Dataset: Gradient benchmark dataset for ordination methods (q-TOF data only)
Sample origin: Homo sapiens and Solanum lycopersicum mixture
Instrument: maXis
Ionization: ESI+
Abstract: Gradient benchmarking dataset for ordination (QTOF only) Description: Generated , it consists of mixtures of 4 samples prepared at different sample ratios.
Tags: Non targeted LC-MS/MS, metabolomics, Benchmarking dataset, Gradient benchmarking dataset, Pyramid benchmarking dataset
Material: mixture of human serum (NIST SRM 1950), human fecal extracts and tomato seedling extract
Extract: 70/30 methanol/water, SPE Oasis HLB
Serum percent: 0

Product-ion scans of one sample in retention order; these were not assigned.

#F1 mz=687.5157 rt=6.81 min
Mass = 319.2241 320.2268 331.2260 391.2456 392.2496 393.2498
norm. int. = 477 74 51 1000 218 38

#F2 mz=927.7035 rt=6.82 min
Mass = 271.1203 297.0763 335.1895 353.2014 354.2041 371.2122 376.2160 631.4250 632.4296 633.4286
norm. int. = 43 45 139 1000 196 166 36 563 256 52

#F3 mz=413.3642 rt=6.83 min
Mass = 95.0845 109.1000 123.0785 151.0750 152.0786 163.0742 165.0907 177.0904 191.1057 192.1065 205.1185 219.1376
norm. int. = 31 39 64 1000 63 35 43 92 433 35 105 34

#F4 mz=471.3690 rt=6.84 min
Mass = 98.0694 107.0493 109.1001 115.0756 121.0599 131.0921 134.0587 135.0864 147.0803 147.1190 152.0710 160.0477 163.1426 165.0904 178.0514 189.1616 196.0565 201.1649 203.1751 205.1274 316.1893 318.2753 321.2721 322.2856 396.2480 407.2021 455.2949 469.3417
norm. int. = 283 188 196 234 161 152 388 159 149 393 925 147 173 453 715 150 1000 258 161 361 163 510 561 159 149 145 147 278

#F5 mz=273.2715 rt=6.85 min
Mass = 81.0700 91.0543 93.0697 95.0859 105.0696 107.0852 108.0865 109.0989 117.0696 119.0830 121.0986 123.1142 133.1009 135.1159 145.0987 147.1152 149.1311 150.1361 161.1314 163.1488 175.1481 176.1501 177.1646 189.1647 191.1765 201.1628 203.1779 217.1973
norm. int. = 236 229 329 418 870 1000 129 586 183 185 551 539 337 397 139 376 831 144 738 268 408 102 401 329 262 106 584 181

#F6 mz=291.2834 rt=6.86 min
Mass = 81.0679 91.0530 93.0688 95.0835 105.0697 107.0848 109.1004 110.1028 119.0834 121.1003 123.1153 133.1005 135.1165 136.1204 137.1298 147.1171 149.1319 150.1354 151.1481 161.1330 163.1501 175.1494 177.1632 189.1625 191.1784 203.1804 217.1939 273.2570
norm. int. = 137 213 335 426 157 1000 580 155 320 409 609 339 578 117 175 325 992 126 119 188 509 127 436 194 202 376 133 235

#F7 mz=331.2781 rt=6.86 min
Mass = 91.0551 103.0548 104.0629 107.0838 108.0931 109.1033 117.0742 118.0760 119.0842 120.0901 135.1187 137.1246 149.1285 175.1490 203.1751 212.2368 213.2451 217.1962 233.0700 233.2250 312.3275
norm. int. = 178 44 73 45 55 92 93 59 1000 207 77 44 56 50 56 262 55 55 46 45 69

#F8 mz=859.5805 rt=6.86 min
Mass = 167.0911 184.0690 357.2387 391.2386 414.3017 419.2719 493.3158 857.5065
norm. int. = 731 752 900 693 714 641 1000 651

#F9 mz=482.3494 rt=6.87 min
Mass = 95.0836 98.9816 109.0992 131.0838 135.1184 144.0813 147.1159 155.0116 159.1155 161.1363 171.1172 173.0205 173.1312 187.1470 188.1565 189.1618 191.1778 203.1781 215.1811 233.1559 247.1674 248.1719 310.3110 311.3101 341.3064 342.3064 343.3136
norm. int. = 37 37 46 36 51 52 38 121 32 41 30 36 173 227 45 36 112 30 33 119 68 32 187 50 1000 275 49

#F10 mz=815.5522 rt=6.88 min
Mass = 155.0713 219.0245 319.2231 347.1922 391.2440 407.2137 552.5297 553.5279 812.4924
norm. int. = 413 322 590 953 1000 592 479 392 324

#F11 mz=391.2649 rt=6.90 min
Mass = 107.0847 108.0482 111.0466 134.9963 149.0952 174.0923 177.0943 187.0539 217.0375 225.0420 237.1640 251.0731 269.0731 331.2250 332.2287 369.1670
norm. int. = 107 102 129 220 105 111 146 90 95 139 132 137 92 1000 139 92

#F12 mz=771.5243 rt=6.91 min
Mass = 391.2450 397.2712
norm. int. = 572 1000

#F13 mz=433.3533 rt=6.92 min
Mass = 135.1170 145.1022 147.1167 159.1168 161.1313 173.1328 199.1485 255.2106 256.2141 273.2209 274.2238 357.2793 415.3203
norm. int. = 32 32 129 59 179 85 35 1000 218 719 148 47 114

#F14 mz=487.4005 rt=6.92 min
Mass = 121.0998 144.0823 146.0214 147.1168 152.0355 153.0405 162.0925 164.0351 174.0581 176.0649 178.0447 208.0978 232.0617 233.0645 248.1080 250.0394 250.0701 251.0756 252.0767 345.1689 352.2304 370.2440 388.2456 447.2297 449.2613 468.2819 485.3149 485.3554
norm. int. = 39 38 86 44 50 45 89 219 40 42 45 54 270 69 53 48 1000 223 43 38 64 88 188 49 96 40 54 86

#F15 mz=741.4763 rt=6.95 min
Mass = 135.1129 229.1952 319.2255 397.2663 455.3123 683.4282
norm. int. = 326 245 202 317 295 1000

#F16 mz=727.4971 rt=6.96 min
Mass = 128.0873 139.0731 149.1363 184.0716 207.1424 215.1802 229.0991 339.2759 351.1647 351.2538 357.2381 357.2799 358.2761 361.2711 362.2741 369.1739 371.1772 388.2806 389.2243 391.2420 393.2556 397.2758 431.2414 449.2418 467.3766 468.3860 701.4988 725.4303
norm. int. = 320 443 434 1000 330 367 333 483 317 380 807 684 363 934 490 856 363 637 823 797 323 480 487 543 687 467 503 480

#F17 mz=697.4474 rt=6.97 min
Mass = 135.1171 149.1310 285.2609 357.2416 357.2765 359.2544 361.2733 362.2755 639.4070 640.4083
norm. int. = 33 31 36 59 64 62 1000 134 135 47

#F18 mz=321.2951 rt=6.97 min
Mass = 91.0539 93.0692 95.0857 105.0687 107.0846 109.0998 117.0681 119.0840 121.1005 131.0851 133.1001 135.1162 145.1013 146.1046 147.1169 149.1321 159.1158 161.1319 173.1293 175.1503 187.1445 189.1633 203.1794 205.1959 243.2121 245.2272 247.2406 285.2586
norm. int. = 672 529 608 675 633 395 287 645 866 860 965 1000 797 209 580 303 542 352 428 475 410 376 236 217 254 302 246 480

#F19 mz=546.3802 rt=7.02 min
Mass = 104.1065 146.9818 184.0654 184.1685 250.0719 255.1496 291.2303 341.3028 356.2968 443.2473 487.2784 488.2863 489.2816 506.3646
norm. int. = 434 218 35 35 33 66 35 224 38 42 1000 258 42 48

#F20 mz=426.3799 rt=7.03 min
Mass = 85.0281 93.0696 95.0807 103.0407 107.0850 109.1008 121.0962 135.1171 144.1013 149.0941 149.1317 150.9694 157.0534 165.0924 173.1339 175.1480 177.1628 189.1341 215.1819 247.2496 265.2516 269.1739 283.1910 317.1763 324.3228 325.3284 335.1890 367.2603
norm. int. = 1000 91 93 91 114 101 80 153 308 237 89 133 88 81 77 82 103 82 78 80 114 86 84 110 974 164 110 109

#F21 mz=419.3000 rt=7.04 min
Mass = 108.0407 109.0991 121.0652 134.0240 136.0389 138.0899 147.1180 152.0331 154.0526 161.1296 204.0664 218.0845 232.1000 246.1137 250.1049 256.2152 260.1288 274.1420 278.1345 292.1488 293.1240 317.2401 320.1839 333.1641 357.2459 359.2552 400.2850 417.2584
norm. int. = 183 93 117 98 1000 100 95 508 334 88 278 90 226 142 115 120 169 106 130 115 103 150 102 113 89 332 177 132

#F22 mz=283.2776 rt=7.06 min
Mass = 79.0544 83.0495 91.0537 93.0684 95.0841 97.0654 97.0984 105.0695 107.0847 109.1008 111.0788 111.1161 119.0818 121.1002 122.1036 123.1129 125.0940 135.1163 139.1101 149.1324 153.1272 163.1474 177.1678 181.1572 191.1775 195.1758 205.1964 247.2399
norm. int. = 77 146 184 442 647 455 218 215 874 414 298 100 76 1000 119 98 153 727 72 527 101 401 140 114 138 78 67 100

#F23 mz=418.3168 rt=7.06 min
Mass = 108.0433 110.0591 121.0996 135.1152 136.0386 137.0420 138.0549 152.0330 154.0498 164.0338 180.0300 204.0648 218.0822 222.0735 232.0975 234.1134 236.0916 246.1107 247.2415 250.1063 260.1301 264.1255 278.1395 306.1707 317.2486 320.1887 359.2508 400.2831
norm. int. = 90 65 57 60 1000 67 72 488 235 69 171 86 165 120 128 71 157 104 57 70 101 112 106 54 74 60 96 122

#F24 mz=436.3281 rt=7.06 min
Mass = 108.0437 136.0387 137.0430 149.1322 152.0342 154.0497 180.0290 204.0647 218.0814 222.0766 232.0966 236.0917 246.1118 247.2417 250.1069 260.1289 264.1227 265.2535 274.1436 278.1399 292.1545 306.1693 320.1864 348.2145 400.2841 401.2867 418.2946 419.2973
norm. int. = 91 919 62 66 416 344 178 93 176 105 155 150 127 76 174 80 159 74 74 121 84 84 87 66 279 84 1000 260

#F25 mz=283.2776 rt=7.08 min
Mass = 79.0521 81.0695 91.0529 93.0690 95.0847 97.0638 97.1005 105.0692 107.0846 109.0999 111.0792 111.1162 121.1000 122.1058 123.1153 125.0952 135.1153 136.1191 139.1109 149.1320 150.1374 153.1279 163.1474 167.1404 177.1639 191.1792 205.1941 247.2411
norm. int. = 77 165 206 611 646 416 272 131 1000 369 334 109 737 73 135 204 803 104 199 357 89 116 233 75 178 153 79 106

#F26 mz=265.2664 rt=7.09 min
Mass = 79.0532 81.0677 83.0481 91.0551 93.0688 94.0714 95.0839 96.0890 97.0646 97.0984 105.0716 107.0847 109.1001 111.0802 111.1147 121.1004 123.1153 125.0943 135.1159 136.1225 139.1094 149.1312 163.1469 167.1422 177.1645 179.1792 191.1799 247.2417
norm. int. = 85 178 90 153 603 108 918 165 342 176 80 971 893 211 135 950 271 151 1000 102 129 425 322 83 110 81 162 421

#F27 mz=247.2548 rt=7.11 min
Mass = 79.0547 81.0679 82.0740 91.0531 92.0602 93.0696 95.0848 103.0562 105.0693 107.0856 108.0881 109.0995 119.0828 121.0997 122.1038 123.1169 133.0999 134.1042 135.1162 136.1206 149.1324 163.1527 164.1471 177.1635 178.1660 191.1797 205.1963
norm. int. = 89 123 33 325 72 514 377 56 255 1000 88 177 50 551 63 70 46 37 477 85 318 115 36 196 57 73 51

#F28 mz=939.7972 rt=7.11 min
Mass = 339.2198 357.2303 358.2339 375.2411 376.2446 639.4843 640.4878 641.4916
norm. int. = 107 416 72 189 35 1000 373 79

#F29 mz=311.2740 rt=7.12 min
Mass = 79.0512 81.0695 83.0859 91.0550 93.0690 95.0844 96.0872 107.0841 109.0986 110.1054 121.0999 122.1056 123.1146 135.1152 149.1328 191.1738 251.2396
norm. int. = 61 262 39 76 274 1000 158 187 610 37 344 35 64 193 60 36 34

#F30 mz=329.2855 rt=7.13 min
Mass = 79.0537 81.0680 82.0742 91.0541 93.0684 95.0845 96.0899 97.0645 97.1004 105.0689 107.0850 109.1002 110.1024 121.1013 122.1045 123.1160 135.1171 149.1320 151.1520 233.2299 240.2701 251.2343
norm. int. = 111 152 54 167 323 1000 42 61 72 49 275 653 64 262 42 125 254 94 39 46 138 92

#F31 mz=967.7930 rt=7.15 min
Mass = 339.2207 357.2309 358.2324 375.2412 376.2434 639.4816 640.4876 667.4785 668.4828 669.4812
norm. int. = 105 480 97 212 44 321 111 1000 366 87

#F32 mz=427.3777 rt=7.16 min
Mass = 123.1158 137.0962 149.0957 151.0749 165.0905 166.0930 179.1057 205.1229 339.2217 357.2332
norm. int. = 31 67 36 42 1000 121 32 220 44 33

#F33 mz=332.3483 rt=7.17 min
Mass = 81.0694 91.0530 92.0573 119.0871 131.0835 240.2690 241.2738 257.2235
norm. int. = 33 328 44 67 34 1000 126 39

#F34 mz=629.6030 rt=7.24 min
Mass = 81.0694 93.0702 95.0849 97.1015 107.0853 109.1009 110.1045 111.0801 111.1170 121.1004 123.1165 135.1163 136.1196 137.1315 149.1317 151.1469 163.1478 165.1644 177.1638 179.1789 207.2089 219.2124 261.2567 262.2615 279.2681 280.2735 297.2764 298.2787
norm. int. = 61 89 482 108 149 541 52 73 89 447 273 561 73 164 398 73 172 80 90 93 62 87 1000 195 448 65 313 89

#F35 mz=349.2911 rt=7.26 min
Mass = 93.0701 95.0869 107.0867 109.0658 121.1027 123.0804 125.0950 135.0771 135.1151 137.0984 151.1105 161.1287 163.1138 179.1433 180.1427 213.1583 229.1090 233.1903 247.2026 263.2047 275.1965 293.2122 294.2109 295.1948 301.1759 305.1425 307.2229 331.2705
norm. int. = 51 64 103 119 79 847 67 85 77 116 140 60 47 556 57 50 48 54 51 58 138 1000 245 49 47 55 91 51

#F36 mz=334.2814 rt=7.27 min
Mass = 91.0531 92.0554 119.0860 240.2674 241.2707 242.2829 295.1952 332.3293
norm. int. = 479 59 75 1000 203 39 69 434

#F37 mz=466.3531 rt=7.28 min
Mass = 155.0108 165.0891 294.3145 295.3185 312.3263 313.3281 392.2893 448.3109 463.3029
norm. int. = 40 126 1000 179 218 41 51 42 87

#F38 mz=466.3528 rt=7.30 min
Mass = 155.0115 165.0906 294.3149 295.3183 312.3254 313.3286 392.2899 448.3170
norm. int. = 59 39 1000 225 221 54 52 42

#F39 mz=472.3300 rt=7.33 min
Mass = 132.0439 134.0581 153.0418 160.0397 178.0500 179.0508 196.0601 197.0610 238.0714 316.2998 317.3004 354.2411 372.2512
norm. int. = 30 69 31 80 446 68 1000 80 46 96 53 36 66

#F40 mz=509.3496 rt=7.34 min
Mass = 98.9832 109.1016 116.9802 137.1340 155.0098 156.0153 161.1314 173.0228 189.1116 191.1831 229.0459 245.2012 313.2142 357.2437 373.2296 507.3280
norm. int. = 211 53 32 38 1000 40 35 89 45 57 117 32 48 40 43 73

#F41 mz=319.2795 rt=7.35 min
Mass = 91.0525 93.0695 95.0484 95.0836 96.0503 105.0700 107.0844 113.0589 114.0613 117.0690 119.0840 121.0996 129.0705 131.0845 135.1143 139.0766 142.0777 145.1012 146.1036 147.1162 153.0921 157.1013 165.0892 171.1176 173.1353 175.1489 185.1305 245.2284
norm. int. = 55 70 437 69 62 154 77 1000 119 46 98 75 71 105 56 88 37 79 43 55 64 57 304 37 68 44 38 42

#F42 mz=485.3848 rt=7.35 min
Mass = 132.0786 144.0794 145.0789 160.0725 166.0910 187.0693 188.0715 208.1007 213.0907 242.1605 319.2535 321.2750 322.2797 445.2578 482.3546 483.3368
norm. int. = 38 83 33 35 32 79 58 35 32 35 33 1000 279 46 42 79

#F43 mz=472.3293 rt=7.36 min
Mass = 132.0444 134.0611 153.0411 160.0374 178.0493 179.0516 196.0596 197.0624 220.0594 238.0694 354.2424 372.2528 454.2970
norm. int. = 33 65 34 97 454 54 1000 93 35 70 35 108 39

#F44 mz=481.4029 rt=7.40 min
Mass = 144.0802 145.0839 156.0811 165.0897 174.0918 203.1178 321.2770 350.3065
norm. int. = 1000 143 58 62 74 170 31 49

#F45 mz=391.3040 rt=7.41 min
Mass = 109.0645 137.0588 138.0626 149.0946 151.0741 163.0746 165.0900 177.0908 178.0943 191.1061 205.1212 373.2730
norm. int. = 44 1000 87 51 34 146 301 638 91 245 36 44

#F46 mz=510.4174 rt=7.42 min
Mass = 86.0969 104.1061 105.1083 124.9980 155.0086 184.0736 185.0740 508.3746
norm. int. = 58 731 43 238 61 1000 31 45

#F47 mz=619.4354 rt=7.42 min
Mass = 245.9343 269.9351 287.9470 289.9453 290.9276 329.9586 331.9529 333.9480 349.9643 351.9595 353.9552 373.9657 393.9703 395.9675 411.9810 413.9784 415.9735 455.9851 457.9866 475.9936 477.9884 478.9855 540.0049 541.0076 558.0156 561.3940
norm. int. = 35 37 31 43 36 37 104 39 35 70 46 47 241 34 33 119 127 185 53 212 378 38 1000 76 332 69

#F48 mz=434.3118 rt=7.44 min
Mass = 95.0848 107.0860 108.0439 109.1000 121.0997 123.1162 133.1004 136.0384 137.0419 141.1270 147.1158 149.1327 154.0504 155.0529 169.1599 245.2235 253.2514 263.2362 276.1593 281.2462 398.2672 416.2797 417.2813
norm. int. = 67 55 90 88 46 88 61 1000 104 199 33 41 427 40 31 55 92 35 81 34 41 88 32

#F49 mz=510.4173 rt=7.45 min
Mass = 86.0944 98.9834 104.1056 124.9990 155.0117 166.0621 181.0260 184.0726 240.1006 508.3729
norm. int. = 42 33 597 247 31 31 107 1000 103 134

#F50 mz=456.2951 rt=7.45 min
Mass = 121.0980 135.1155 145.0973 147.1160 151.0737 161.1293 165.0917 215.1819 293.9866 438.2597 439.2642 440.2670 446.2668
norm. int. = 41 33 39 35 34 41 66 43 32 1000 266 62 47

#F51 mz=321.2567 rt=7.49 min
Mass = 91.0531 93.0695 95.0471 95.0847 105.0686 107.0849 109.1009 113.0586 117.0699 119.0849 121.0995 129.0691 131.0843 133.0998 135.1162 143.0842 145.1008 147.1158 157.1003 159.1159 161.1306 171.1158 173.1330 175.1485 185.1331 187.1474 243.2115 245.2261
norm. int. = 351 336 265 321 510 198 185 1000 367 542 470 196 582 543 280 260 693 583 242 545 251 334 220 277 270 204 240 298
